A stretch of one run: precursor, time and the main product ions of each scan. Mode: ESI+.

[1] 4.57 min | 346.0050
325.0632 (10), 317.3409 (4), 302.0138 (100), 300.0409 (10), 285.0112 (13), 284.0217 (10), 260.2897 (4), 258.0094 (17), 254.9745 (11), 244.0289 (14), 175.0069 (5), 122.8834 (4), 114.9253 (9), 112.0905 (15), 111.0852 (16), 100.8682 (8), 99.9483 (16), 97.0550 (14)

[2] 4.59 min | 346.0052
346.0039 (14), 309.0724 (5), 303.0240 (16), 302.0198 (100), 300.0280 (12), 296.9051 (10), 283.0940 (12), 258.0300 (4), 131.0188 (13), 130.9129 (4), 116.9917 (13), 113.0971 (9), 112.0975 (42), 111.0878 (12), 111.0141 (4), 109.9623 (12), 63.0560 (11)

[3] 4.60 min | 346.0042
327.9415 (27), 316.9082 (16), 310.9273 (6), 304.0650 (12), 303.0139 (25), 302.0135 (100), 298.9816 (17), 280.9582 (15), 272.8969 (33), 258.0458 (31), 243.0340 (29), 241.0279 (35), 115.9811 (19), 112.0939 (96), 111.1158 (30), 106.0269 (19), 101.9735 (31), 97.0711 (60)

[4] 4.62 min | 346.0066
346.0080 (44), 312.9580 (23), 303.1348 (26), 302.1347 (23), 302.0125 (100), 271.2162 (24), 269.0001 (28), 258.0276 (44), 229.9890 (21), 212.0350 (26), 130.9608 (26), 114.9734 (24), 113.1042 (37), 112.0944 (45), 100.9521 (25), 100.0905 (30), 99.0848 (27), 97.0748 (25)

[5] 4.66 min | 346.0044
339.7828 (25), 304.1249 (23), 302.0053 (100), 300.0624 (38), 284.0319 (47), 258.0215 (93), 202.0539 (31), 174.0024 (39), 136.9902 (22), 116.0634 (31), 114.0820 (33), 113.1072 (39), 112.0993 (36), 111.0903 (29), 100.9455 (36), 99.0873 (52), 98.0791 (36), 97.0677 (20)

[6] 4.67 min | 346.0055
346.0034 (46), 304.0090 (19), 303.0310 (29), 302.0197 (100), 300.0157 (19), 287.0547 (13), 262.9356 (10), 259.0248 (27), 258.0364 (12), 133.0059 (21), 131.0173 (19), 113.0919 (10), 112.0926 (54), 111.0894 (64), 109.9903 (24), 98.0703 (23), 97.0665 (63), 95.0548 (19)

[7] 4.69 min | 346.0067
303.9997 (20), 303.0345 (14), 302.1127 (36), 302.0172 (63), 300.1518 (25), 281.9231 (27), 258.0219 (46), 256.7409 (6), 157.9967 (30), 136.0925 (25), 132.9719 (25), 115.9719 (36), 113.9635 (26), 113.0968 (14), 112.0945 (100), 111.0952 (44), 101.9448 (9), 97.0708 (41)

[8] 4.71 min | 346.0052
346.0065 (49), 311.8951 (15), 303.0194 (44), 302.8340 (8), 302.6819 (15), 302.0214 (100), 289.9232 (8), 287.1827 (26), 258.0437 (16), 207.8720 (9), 160.8503 (6), 145.9906 (24), 136.0675 (26), 114.9637 (14), 113.1014 (24), 112.0976 (86), 111.0904 (24), 95.0519 (22)

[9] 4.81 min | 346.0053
342.8237 (17), 303.1419 (6), 303.0289 (49), 302.0185 (100), 301.6857 (12), 263.2679 (6), 261.1294 (7), 258.0218 (75), 257.8427 (8), 236.2151 (12), 234.7999 (23), 189.0640 (10), 157.0124 (15), 129.1192 (31), 112.1000 (22), 111.1029 (7), 97.9974 (19), 97.0737 (25)

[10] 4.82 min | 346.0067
302.3465 (6), 302.0136 (100), 300.3045 (13), 299.1998 (4), 299.0742 (31), 258.0269 (41), 150.9507 (32), 146.1419 (6), 132.9745 (14), 119.8541 (8), 117.0888 (9), 115.9783 (10), 112.1001 (52), 112.0219 (16), 111.0849 (89), 97.0707 (35)

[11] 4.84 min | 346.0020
303.0162 (26), 302.0154 (48), 301.8774 (15), 300.9524 (15), 284.8951 (28), 258.0406 (15), 257.8348 (6), 133.9995 (35), 114.9306 (29), 114.1351 (9), 113.1117 (44), 112.1003 (100), 111.0900 (98), 99.0765 (32), 98.0666 (26), 97.0678 (55)

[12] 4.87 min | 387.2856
387.2834 (100), 385.1501 (2), 365.9397 (3), 337.0246 (11), 326.9392 (8), 323.2678 (9), 296.0524 (8), 289.2168 (41), 286.7594 (14), 271.2092 (23), 116.0625 (9), 109.0584 (40), 97.0572 (17)

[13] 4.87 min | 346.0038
343.9156 (4), 304.9877 (18), 304.0164 (13), 303.2317 (5), 302.0097 (100), 300.0168 (21), 299.8381 (8), 260.0174 (10), 258.8656 (7), 258.0265 (59), 116.9500 (16), 112.1082 (76), 111.9569 (7), 111.0908 (22), 100.0946 (11), 99.9393 (24), 96.0484 (8), 95.0690 (23)

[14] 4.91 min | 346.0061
309.2224 (14), 304.0294 (22), 303.0397 (24), 302.0227 (100), 296.0331 (13), 288.2426 (14), 259.0381 (28), 243.0220 (19), 145.9957 (15), 131.9724 (38), 131.0422 (13), 127.9880 (25), 114.0752 (21), 113.0969 (19), 112.1066 (30), 111.0871 (13), 99.0890 (19), 96.9613 (20)

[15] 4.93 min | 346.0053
323.8838 (28), 303.0244 (31), 302.0168 (100), 301.3053 (11), 300.0345 (8), 299.9377 (12), 293.2311 (23), 265.0150 (18), 258.0291 (43), 204.9377 (16), 152.0592 (29), 116.9721 (14), 115.9699 (32), 112.0941 (84), 111.9357 (12), 111.0882 (21), 100.9489 (27), 97.0734 (19)

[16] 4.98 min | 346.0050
329.1727 (10), 303.0111 (27), 302.0089 (100), 301.8607 (4), 300.0365 (15), 259.0216 (18), 258.0187 (13), 150.9891 (11), 130.8298 (8), 116.9741 (13), 112.0999 (32), 102.1294 (15), 99.0861 (19), 98.0790 (15), 97.9613 (17)

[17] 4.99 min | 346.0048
346.0015 (28), 344.0079 (15), 334.1175 (5), 304.0392 (29), 303.0102 (40), 302.0186 (79), 300.3531 (10), 258.0344 (28), 132.9342 (56), 114.9655 (54), 113.1044 (40), 112.0918 (100), 111.0930 (63), 110.0693 (12), 97.0731 (99), 97.0174 (24)

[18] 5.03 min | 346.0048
306.3680 (11), 304.0340 (20), 303.0164 (15), 302.0209 (100), 258.1753 (6), 258.0257 (32), 248.8179 (11), 118.8551 (7), 117.9430 (11), 116.0460 (21), 113.9589 (26), 112.1126 (53), 111.0805 (11), 110.9877 (10), 99.0994 (14), 98.9665 (25), 98.0791 (12), 97.0666 (27)

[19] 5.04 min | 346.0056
344.1728 (9), 314.0244 (5), 305.9942 (27), 304.9202 (9), 303.0334 (22), 302.0305 (95), 301.7726 (11), 258.0300 (8), 146.9648 (19), 132.9776 (22), 130.9899 (9), 114.9651 (23), 113.9568 (14), 112.0927 (100), 111.0942 (47), 101.1147 (4), 100.9464 (19)

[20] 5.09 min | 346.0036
346.0077 (13), 316.8358 (6), 308.1352 (8), 305.9932 (4), 303.0226 (11), 302.7351 (7), 302.6690 (7), 302.1215 (9), 302.0159 (32), 285.0267 (5), 277.2175 (10), 264.9631 (13), 258.0487 (21), 235.0229 (14), 114.9636 (15), 112.0962 (100), 111.0954 (9), 97.0693 (3)

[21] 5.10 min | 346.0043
310.0495 (20), 306.8810 (14), 304.8730 (23), 303.0084 (34), 302.0128 (100), 301.1682 (26), 284.8716 (21), 282.1051 (27), 193.8895 (10), 145.9823 (37), 116.9800 (26), 112.0964 (72), 97.0703 (33), 96.9524 (6)

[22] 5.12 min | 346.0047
303.0182 (35), 302.0273 (100), 300.7830 (14), 285.1115 (15), 258.0374 (25), 257.7118 (13), 246.0971 (9), 228.7985 (6), 150.9896 (21), 113.9698 (24), 112.0968 (88), 99.0816 (20), 98.0235 (11), 97.9602 (19), 95.0372 (13), 94.9760 (8), 90.8926 (20)

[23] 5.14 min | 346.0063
303.6940 (10), 303.0316 (22), 302.9349 (4), 302.1353 (12), 302.0211 (100), 301.8332 (8), 286.9924 (12), 258.0312 (36), 172.0018 (15), 146.0296 (10), 130.9736 (19), 114.9968 (15), 112.0918 (40), 111.0964 (14), 97.0768 (49)

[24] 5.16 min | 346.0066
327.3484 (27), 305.0310 (22), 304.2706 (15), 302.0226 (100), 259.0344 (26), 258.0341 (66), 171.0147 (34), 135.9901 (24), 127.9719 (24), 118.9593 (21), 117.9578 (21), 114.9339 (33), 113.0981 (52), 112.0988 (57), 111.9804 (15), 111.0849 (40), 98.0846 (16), 97.0666 (19)

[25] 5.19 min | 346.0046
331.2832 (11), 329.1561 (27), 303.0201 (34), 302.0227 (46), 300.2990 (15), 292.1276 (27), 270.0643 (18), 259.2053 (16), 258.0500 (17), 160.0063 (36), 144.9874 (23), 142.9952 (21), 116.9890 (24), 112.0920 (100), 111.0917 (20), 103.0452 (10), 97.9666 (13), 97.0696 (21)

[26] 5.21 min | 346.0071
346.0098 (26), 342.9439 (16), 303.0255 (16), 302.0183 (96), 290.0524 (13), 274.1808 (15), 263.0198 (16), 261.0072 (21), 179.9191 (22), 156.1098 (12), 129.9898 (14), 123.1188 (21), 115.9738 (28), 112.0966 (100), 111.0933 (31), 99.9790 (13), 98.0541 (20), 97.0667 (20)

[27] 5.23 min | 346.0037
303.0173 (15), 302.0148 (100), 272.0479 (25), 258.0378 (39), 215.1824 (24), 158.9547 (22), 133.9867 (25), 127.9793 (38), 123.1105 (10), 114.1022 (29), 114.0368 (18), 112.0964 (78), 111.0879 (28), 102.1174 (15), 101.9578 (39), 97.0718 (7), 87.9561 (26), 84.9557 (23)

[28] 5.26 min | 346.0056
331.8019 (6), 313.1479 (11), 303.2891 (8), 302.0151 (49), 301.7968 (5), 284.2757 (12), 258.0222 (27), 250.8799 (9), 161.0047 (12), 145.9904 (18), 132.9781 (19), 128.9785 (21), 113.9631 (14), 113.0140 (6), 112.0941 (100), 102.9602 (22), 98.0942 (15), 97.0669 (18)

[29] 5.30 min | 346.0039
344.0819 (36), 312.2881 (17), 303.0031 (26), 302.0129 (72), 301.3675 (18), 287.0396 (23), 263.0228 (23), 258.0393 (46), 127.9826 (18), 112.0983 (100), 111.0869 (31), 109.0680 (20), 102.1315 (34), 98.0793 (32), 97.0789 (40), 96.9555 (21)

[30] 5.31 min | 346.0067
303.9397 (9), 303.7485 (8), 303.0283 (20), 302.0252 (100), 301.7068 (11), 261.1462 (3), 258.3125 (8), 258.0276 (24), 171.0218 (20), 144.0291 (14), 129.9888 (7), 128.9914 (15), 117.9830 (4), 112.0916 (61), 111.9369 (4), 111.0936 (31)

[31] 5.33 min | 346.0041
304.3236 (23), 302.0161 (100), 265.9039 (31), 258.0267 (25), 243.0543 (19), 172.0357 (25), 171.8734 (9), 168.9991 (17), 156.1121 (13), 149.9735 (18), 145.9908 (24), 116.9680 (23), 114.9637 (14), 113.0946 (25), 112.1041 (41), 112.0274 (11), 99.0853 (36), 95.0587 (24)

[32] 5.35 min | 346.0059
346.0025 (35), 333.1099 (29), 323.8156 (12), 303.0175 (33), 302.1373 (17), 302.0218 (90), 300.0203 (16), 277.0342 (16), 256.7325 (9), 172.0059 (19), 131.9682 (8), 128.9504 (8), 116.9849 (22), 112.0963 (56), 101.9515 (4), 99.9516 (10), 98.0740 (31), 97.0700 (100)

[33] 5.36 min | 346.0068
305.1920 (28), 303.0130 (48), 302.1977 (12), 302.0090 (100), 301.2439 (10), 300.0218 (25), 284.0236 (33), 257.9986 (7), 257.8831 (17), 133.9827 (28), 131.9953 (38), 123.1382 (12), 115.9721 (8), 112.9505 (30), 112.0914 (74), 111.0808 (49), 99.0737 (30), 97.0850 (78)

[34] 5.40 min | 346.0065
302.9521 (5), 302.2596 (6), 302.0227 (100), 286.1993 (16), 282.9673 (16), 259.0186 (19), 159.9539 (10), 158.9579 (16), 136.9664 (6), 130.9700 (13), 113.0971 (13), 112.9884 (10), 112.0971 (41), 111.0953 (20), 102.1349 (18), 99.1002 (6), 96.0654 (22), 95.0814 (16)

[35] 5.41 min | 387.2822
384.9695 (93), 371.0115 (59), 356.2115 (61), 353.0096 (74), 328.0847 (59), 324.0239 (72), 303.0161 (57), 297.2752 (28), 289.2155 (100), 281.1306 (63), 271.1989 (59), 253.0685 (28), 163.1290 (59), 111.0463 (82), 109.0779 (43), 107.1069 (91), 101.8560 (41), 97.0614 (72)

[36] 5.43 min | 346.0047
311.8197 (8), 303.0028 (19), 302.0199 (100), 292.3364 (11), 261.0028 (14), 259.0318 (12), 225.9314 (6), 196.0414 (16), 174.0070 (20), 162.0214 (15), 133.9865 (9), 132.9349 (14), 131.9684 (15), 129.1302 (14), 112.1023 (31), 111.0891 (13), 110.9094 (7), 97.0731 (29)

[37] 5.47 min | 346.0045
313.2121 (15), 303.0049 (18), 302.7686 (9), 302.0096 (100), 299.0352 (13), 272.9890 (20), 259.1471 (14), 258.0199 (17), 148.9883 (15), 117.9509 (22), 115.9767 (25), 112.1001 (69), 111.0791 (33), 109.0853 (23), 101.9628 (25), 100.0920 (27), 97.9695 (25), 90.9369 (27)

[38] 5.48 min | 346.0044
303.9032 (26), 303.0094 (15), 302.0183 (100), 301.1128 (11), 263.7256 (10), 263.0530 (13), 259.0238 (23), 258.0536 (9), 169.0156 (21), 117.9783 (25), 116.9808 (21), 113.0966 (34), 112.9489 (15), 112.0943 (67), 111.0867 (27), 109.0689 (19), 101.9634 (10), 95.0613 (23)

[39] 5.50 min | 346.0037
329.1923 (24), 303.0270 (63), 302.7389 (9), 302.1477 (29), 302.0211 (63), 258.0277 (100), 225.9101 (16), 172.9800 (25), 169.0299 (21), 132.9763 (28), 128.9810 (22), 115.9804 (68), 114.9660 (31), 114.0585 (14), 112.1028 (22), 111.0874 (18), 98.0762 (25), 97.0723 (82)

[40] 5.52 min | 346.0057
344.0366 (32), 330.9298 (23), 327.1998 (17), 323.0602 (19), 304.1188 (18), 302.9933 (24), 302.0196 (100), 301.0178 (20), 274.0788 (23), 258.0277 (84), 172.0603 (21), 162.9731 (23), 155.8513 (18), 121.0244 (19), 116.9510 (26), 112.0959 (61), 111.0977 (32), 97.0717 (44)

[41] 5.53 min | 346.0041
309.3210 (19), 304.0187 (22), 303.0153 (41), 302.3597 (11), 302.0258 (100), 280.9126 (26), 279.0325 (23), 261.0076 (32), 258.0368 (42), 140.0038 (27), 131.9751 (11), 130.9638 (26), 118.9883 (23), 112.0989 (59), 105.0706 (25), 101.9594 (20), 99.9435 (21), 95.0544 (27)

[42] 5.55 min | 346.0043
346.0030 (30), 335.9467 (17), 320.0268 (30), 303.0418 (16), 302.0125 (100), 262.0241 (22), 258.0995 (31), 258.0233 (50), 242.9886 (17), 190.9592 (23), 145.9877 (25), 136.0051 (12), 113.1026 (28), 112.0978 (79), 111.0852 (43), 101.9498 (33), 97.9649 (20), 97.0679 (69)

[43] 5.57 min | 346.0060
327.2262 (23), 303.0167 (23), 302.7081 (6), 302.0108 (95), 285.9841 (6), 285.2094 (7), 258.0301 (24), 113.0981 (18), 112.1018 (89), 110.9665 (20), 102.0441 (19), 100.9483 (17), 99.9445 (21), 98.9799 (10), 97.0737 (100), 96.9719 (9), 84.9580 (21), 82.1155 (4)

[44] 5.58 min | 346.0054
346.0075 (13), 339.0410 (24), 310.7394 (9), 302.0141 (100), 300.7924 (7), 286.9811 (3), 262.9587 (26), 205.8664 (9), 112.0982 (56), 111.0875 (47), 110.9104 (28), 99.0872 (26), 97.0706 (14)

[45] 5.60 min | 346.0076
344.0332 (20), 329.0580 (13), 305.0182 (16), 302.0337 (100), 300.0170 (16), 299.0561 (17), 259.0354 (16), 258.0338 (50), 162.0149 (20), 150.9610 (20), 148.9766 (12), 146.9581 (18), 136.0552 (17), 111.0883 (44), 99.9414 (18), 99.0876 (23), 98.0723 (15), 97.0722 (29)

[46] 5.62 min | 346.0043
329.0852 (12), 302.0062 (55), 301.8693 (8), 258.0430 (23), 245.8717 (11), 230.0104 (15), 173.9748 (18), 142.0574 (22), 128.9872 (10), 115.9749 (11), 112.0957 (100), 111.0854 (17), 106.1145 (8), 102.9526 (18), 102.0565 (15), 98.0727 (25), 97.9671 (16), 97.0676 (64)

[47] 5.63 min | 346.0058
327.1220 (16), 310.9738 (26), 303.0378 (19), 302.0253 (100), 295.0363 (6), 258.0305 (37), 257.0445 (7), 222.2741 (32), 217.0446 (14), 145.0148 (13), 143.9284 (6), 131.1410 (9), 122.9792 (24), 112.0913 (92), 111.0892 (57), 99.0834 (21), 97.9625 (23), 97.0740 (40)

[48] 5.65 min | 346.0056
334.1559 (21), 307.0861 (22), 304.0138 (23), 303.0205 (45), 302.0459 (20), 300.0213 (28), 283.1690 (24), 281.0386 (26), 258.0150 (35), 230.0698 (19), 200.9672 (29), 136.9628 (22), 131.9657 (24), 130.9557 (23), 112.0966 (100), 111.0907 (17), 99.0833 (25), 98.0592 (21)

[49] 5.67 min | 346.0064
346.0019 (21), 309.0389 (22), 305.2066 (17), 303.1436 (16), 303.0343 (20), 302.0137 (100), 259.0291 (22), 258.0274 (43), 257.1463 (36), 169.9888 (20), 169.0139 (22), 131.0293 (28), 130.0035 (23), 113.0981 (23), 112.0991 (63), 111.0927 (30), 99.0876 (18), 97.0728 (42)

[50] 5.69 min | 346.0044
346.0007 (26), 326.0659 (21), 322.9217 (19), 303.0158 (18), 302.0251 (67), 301.9014 (26), 292.0141 (29), 277.1163 (30), 259.1810 (16), 258.0257 (97), 154.0216 (19), 135.0803 (16), 113.9621 (24), 112.0965 (100), 110.0973 (14), 101.9785 (19), 98.0788 (19), 97.0655 (25)

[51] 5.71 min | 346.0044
346.0029 (17), 335.9925 (31), 303.0338 (14), 302.0204 (100), 300.0670 (21), 289.9159 (24), 289.0128 (13), 286.9934 (40), 258.0220 (31), 176.9587 (24), 154.0310 (14), 141.0116 (20), 128.9411 (21), 111.0842 (23), 101.9529 (21), 99.9760 (24), 99.0785 (28), 97.0487 (10)

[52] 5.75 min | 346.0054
344.0203 (20), 304.9171 (18), 302.0064 (100), 298.9675 (23), 298.8946 (26), 293.2595 (18), 285.0137 (22), 258.0220 (28), 257.0306 (21), 200.0270 (19), 132.9689 (21), 119.0397 (20), 113.0848 (25), 112.1021 (34), 111.1019 (21), 100.0842 (20), 99.0842 (28), 97.0722 (36)

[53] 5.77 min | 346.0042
345.9995 (11), 322.9239 (19), 303.7504 (5), 303.0225 (47), 302.3512 (9), 302.1404 (12), 302.0102 (100), 258.0638 (15), 211.1349 (9), 205.9431 (17), 145.0601 (15), 114.9703 (12), 112.1008 (70), 110.0800 (15), 89.9334 (5)

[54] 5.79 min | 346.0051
328.2886 (17), 303.0109 (24), 302.0201 (75), 300.8506 (25), 300.0349 (9), 286.9943 (16), 259.0823 (23), 258.0203 (20), 158.9936 (22), 156.0875 (20), 145.9878 (21), 115.9718 (21), 112.0971 (100), 111.0899 (25), 109.0716 (28), 100.0330 (14), 99.0843 (40), 97.0686 (15)

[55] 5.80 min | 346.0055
328.1359 (7), 308.0909 (12), 306.8411 (15), 303.0245 (28), 302.0221 (70), 259.0312 (11), 258.0341 (28), 249.1436 (12), 187.0388 (18), 116.9821 (18), 113.0080 (12), 112.0938 (100), 111.9712 (12), 97.0757 (28)

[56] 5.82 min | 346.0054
343.8826 (11), 308.3010 (10), 303.0358 (42), 302.9058 (11), 302.0080 (100), 300.0197 (20), 299.2651 (15), 292.0085 (13), 288.8478 (19), 258.0265 (39), 162.9294 (18), 116.9684 (24), 114.9686 (36), 112.0986 (40), 111.0860 (28), 102.1284 (10), 99.0848 (20), 98.0700 (30)

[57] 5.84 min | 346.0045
328.1296 (23), 322.8751 (27), 303.9361 (16), 303.0163 (49), 302.0230 (100), 300.0240 (29), 269.9454 (14), 260.0340 (19), 257.9790 (5), 185.9963 (32), 116.9493 (16), 113.1118 (32), 112.1029 (61), 110.0462 (27), 107.9432 (24), 97.0741 (85), 95.0541 (27)

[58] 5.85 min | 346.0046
303.0551 (15), 302.0145 (100), 299.7284 (12), 293.0105 (26), 287.9588 (29), 258.0153 (44), 257.0335 (21), 149.8380 (6), 119.9290 (17), 113.9557 (40), 112.0927 (54), 111.1308 (26), 111.0884 (36), 99.0999 (16), 98.0753 (32)

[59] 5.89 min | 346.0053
342.6823 (22), 303.0477 (17), 302.0183 (100), 285.9486 (19), 284.0090 (15), 269.8475 (18), 262.1847 (24), 258.0162 (30), 165.0001 (20), 145.0045 (14), 134.9879 (27), 127.0414 (18), 117.9656 (14), 112.0921 (60), 111.0956 (37), 100.0864 (18), 98.8683 (16), 95.0531 (20)

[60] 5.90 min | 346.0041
344.1290 (3), 343.6592 (5), 324.8945 (19), 303.0286 (53), 302.0234 (100), 285.0143 (26), 263.0386 (18), 260.0038 (12), 258.0104 (16), 143.0271 (14), 112.1093 (53), 111.1016 (23), 101.0148 (13), 99.0983 (18), 97.9630 (23), 97.0696 (35), 95.0469 (24)

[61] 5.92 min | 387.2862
355.6568 (38), 355.0307 (41), 352.2574 (76), 351.0147 (62), 341.2483 (31), 335.0259 (83), 316.2235 (83), 289.1974 (60), 271.2034 (60), 237.0143 (71), 187.1160 (79), 144.0499 (62), 129.0618 (76), 122.0352 (71), 111.0382 (57), 109.0576 (71), 107.0947 (81), 97.0575 (100)

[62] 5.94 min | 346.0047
346.0022 (27), 344.0316 (16), 337.6734 (17), 328.8420 (10), 308.2780 (3), 304.0186 (10), 303.0312 (12), 302.0175 (100), 299.0371 (10), 277.9186 (8), 268.0052 (16), 259.0150 (15), 258.0406 (62), 146.9970 (12), 138.1097 (16), 112.0984 (59), 111.0939 (57), 51.0750 (5)

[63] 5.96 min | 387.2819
387.2824 (100), 371.2325 (11), 363.9513 (11), 344.8516 (12), 328.9983 (8), 323.9887 (7), 305.1439 (10), 298.2034 (7), 272.1971 (14), 271.2081 (27), 264.1507 (9), 131.0639 (8), 111.0363 (4), 109.0659 (14), 105.0676 (7), 101.0812 (11), 98.0618 (10), 97.0589 (9)

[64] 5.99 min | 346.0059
303.0215 (57), 302.0190 (57), 275.0338 (30), 271.0395 (37), 261.0204 (35), 258.0222 (86), 256.0405 (31), 175.9989 (31), 171.0209 (43), 156.0001 (20), 140.0234 (37), 133.9661 (26), 117.9503 (28), 115.9873 (20), 113.1037 (25), 112.1012 (100), 111.0885 (58), 84.9552 (30)

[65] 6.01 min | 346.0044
317.0547 (27), 303.0248 (66), 302.0224 (100), 284.0396 (16), 263.9611 (19), 259.2059 (10), 259.0243 (20), 258.0219 (40), 142.9793 (27), 134.9516 (18), 113.1087 (27), 112.0957 (98), 111.9852 (22), 111.0849 (11), 100.9514 (25), 99.9429 (28), 98.0857 (34), 97.0701 (58)

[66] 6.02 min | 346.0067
308.3386 (10), 304.0309 (20), 302.0149 (61), 300.0275 (12), 267.9780 (15), 262.0213 (8), 258.0244 (34), 244.0040 (8), 134.9929 (19), 129.9920 (17), 115.9664 (15), 113.1042 (17), 112.9808 (13), 112.0945 (100), 110.0593 (18), 101.0613 (17), 99.0856 (23), 97.0732 (28)

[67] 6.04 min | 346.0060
304.9716 (19), 302.0165 (93), 301.8327 (12), 301.7066 (12), 282.9672 (22), 258.0343 (59), 253.0898 (19), 198.9382 (13), 158.0092 (45), 145.9857 (15), 144.0051 (22), 134.9473 (19), 124.1324 (9), 112.0973 (100), 111.0802 (21), 106.0305 (22), 101.9647 (16), 97.0679 (20)

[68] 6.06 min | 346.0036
344.0180 (15), 302.0190 (100), 277.0849 (13), 260.0358 (12), 214.9962 (11), 214.0432 (14), 156.9958 (10), 144.9844 (14), 137.1356 (15), 128.9779 (15), 123.1112 (10), 121.0592 (11), 116.0015 (15), 112.0980 (32), 111.0891 (17), 99.0818 (10), 98.0798 (11), 78.9753 (15)

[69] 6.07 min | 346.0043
328.9710 (26), 315.7539 (19), 308.7463 (14), 306.0636 (22), 304.0355 (19), 302.0162 (86), 262.0060 (28), 259.0461 (37), 258.0417 (23), 162.9845 (34), 116.9955 (31), 115.9777 (23), 112.0987 (100), 111.0944 (26), 99.9941 (29), 99.0832 (26), 97.0677 (26), 95.0516 (34)

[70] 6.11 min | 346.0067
346.0089 (14), 329.8279 (8), 308.9829 (5), 302.0173 (100), 258.0281 (26), 226.0943 (6), 134.9590 (18), 115.9735 (18), 112.0955 (60), 111.0873 (15), 99.0891 (12), 97.0674 (22)

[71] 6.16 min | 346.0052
343.9983 (4), 330.0485 (5), 328.2730 (2), 327.6816 (4), 303.0296 (45), 302.0148 (100), 278.9763 (8), 258.0437 (12), 127.9708 (6), 112.1006 (43), 103.9997 (9), 99.0840 (14), 97.0685 (8)

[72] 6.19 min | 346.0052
341.9784 (5), 332.3792 (18), 321.2669 (8), 302.1404 (18), 302.0164 (100), 284.0199 (12), 262.8964 (16), 258.1387 (11), 212.0239 (16), 156.9684 (18), 143.0786 (11), 136.9774 (17), 120.0829 (22), 114.8610 (7), 112.0970 (56), 111.0975 (30), 98.0703 (22), 97.0710 (86)

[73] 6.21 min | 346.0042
346.0080 (18), 317.8048 (26), 304.6879 (12), 303.0173 (18), 302.0120 (88), 301.0270 (18), 300.0263 (17), 261.0252 (16), 258.0174 (27), 162.9817 (21), 136.9917 (24), 131.0053 (11), 116.0096 (11), 115.1020 (12), 112.0993 (100), 111.0902 (18), 100.0924 (23), 97.0752 (39)

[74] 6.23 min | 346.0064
316.6822 (11), 304.0288 (16), 302.0189 (100), 295.0829 (13), 288.2788 (13), 284.0233 (16), 283.1101 (19), 263.1735 (13), 259.0230 (16), 258.0270 (25), 147.9985 (18), 119.9792 (11), 112.1025 (52), 111.0930 (31), 99.0790 (20), 98.1059 (18), 97.0716 (48), 95.0531 (13)

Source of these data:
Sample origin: Homo sapiens
Instrument: micrOTOF-Q II
Study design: Metabolomics and lipidomics of cells infected with SARS-CoV-2 to find biomarkers of the inflammatory condition.
Method: HPLC-MS, micrOTOF-Q II
Project: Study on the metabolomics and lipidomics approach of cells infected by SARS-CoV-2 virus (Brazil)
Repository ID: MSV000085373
